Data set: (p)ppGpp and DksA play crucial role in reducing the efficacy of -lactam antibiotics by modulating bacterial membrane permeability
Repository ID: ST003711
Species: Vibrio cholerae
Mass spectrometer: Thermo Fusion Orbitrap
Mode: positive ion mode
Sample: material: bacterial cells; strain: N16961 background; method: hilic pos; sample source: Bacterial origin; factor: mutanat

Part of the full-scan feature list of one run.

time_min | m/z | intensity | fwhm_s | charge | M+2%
6.41 | 276.001 | 2.2e4 | 7 | - | -
6.41 | 536.031 | 1.8e4 | 7 | - | -
6.41 | 649.982 | 1.7e4 | 7 | - | -
6.41 | 403.230 | 1.1e4 | 11 | - | -
6.41 | 634.008 | 9.5e3 | 7 | - | -
6.41 | 205.118 | 9.4e3 | 7 | - | -
6.41 | 375.224 | 8.9e3 | 11 | - | -
6.41 | 537.166 | 5.5e3 | 48 | - | -
6.44 | 266.106 | 7.0e4 | 7 | - | -
6.44 | 357.286 | 6.2e4 | 7 | - | -
6.44 | 110.071 | 5.6e4 | 9 | - | -
6.44 | 246.108 | 4.1e4 | 5 | - | -
6.44 | 274.187 | 2.4e4 | 5 | - | -
6.44 | 618.961 | 1.5e4 | 16 | - | -
6.44 | 417.198 | 1.3e4 | 9 | - | -
6.44 | 389.952 | 1.3e4 | 7 | - | -
6.44 | 532.903 | 8.6e3 | 9 | - | -
6.44 | 305.001 | 8.1e3 | 19 | - | -
6.44 | 169.097 | 6.6e3 | 41 | - | -
6.47 | 320.975 | 6.4e4 | 25 | - | -
6.47 | 418.952 | 5.3e4 | 12 | - | -
6.47 | 111.055 | 5.2e4 | 41 | - | -
6.47 | 456.908 | 4.2e4 | 14 | - | -
6.47 | 429.138 | 4.0e4 | 5 | - | -
6.47 | 570.859 | 3.7e4 | 11 | - | -
6.47 | 338.947 | 2.8e4 | 23 | - | -
6.47 | 634.934 | 2.4e4 | 16 | - | -
6.47 | 210.170 | 2.3e4 | 222 | - | -
6.47 | 246.079 | 2.2e4 | 11 | - | -
6.47 | 329.086 | 2.1e4 | 7 | - | -
6.47 | 676.945 | 1.5e4 | 11 | - | -
6.47 | 441.111 | 1.5e4 | 7 | - | -
6.47 | 668.836 | 1.5e4 | 7 | - | -
6.47 | 428.037 | 1.1e4 | 42 | - | -
6.47 | 601.033 | 1.0e4 | 9 | - | -
6.47 | 716.937 | 9.9e3 | 12 | - | -
6.47 | 652.862 | 9.4e3 | 7 | - | -
6.47 | 79.021 | 9.2e3 | 53 | - | -
6.47 | 366.959 | 8.6e3 | 9 | - | -
6.47 | 732.911 | 8.5e3 | 11 | - | -
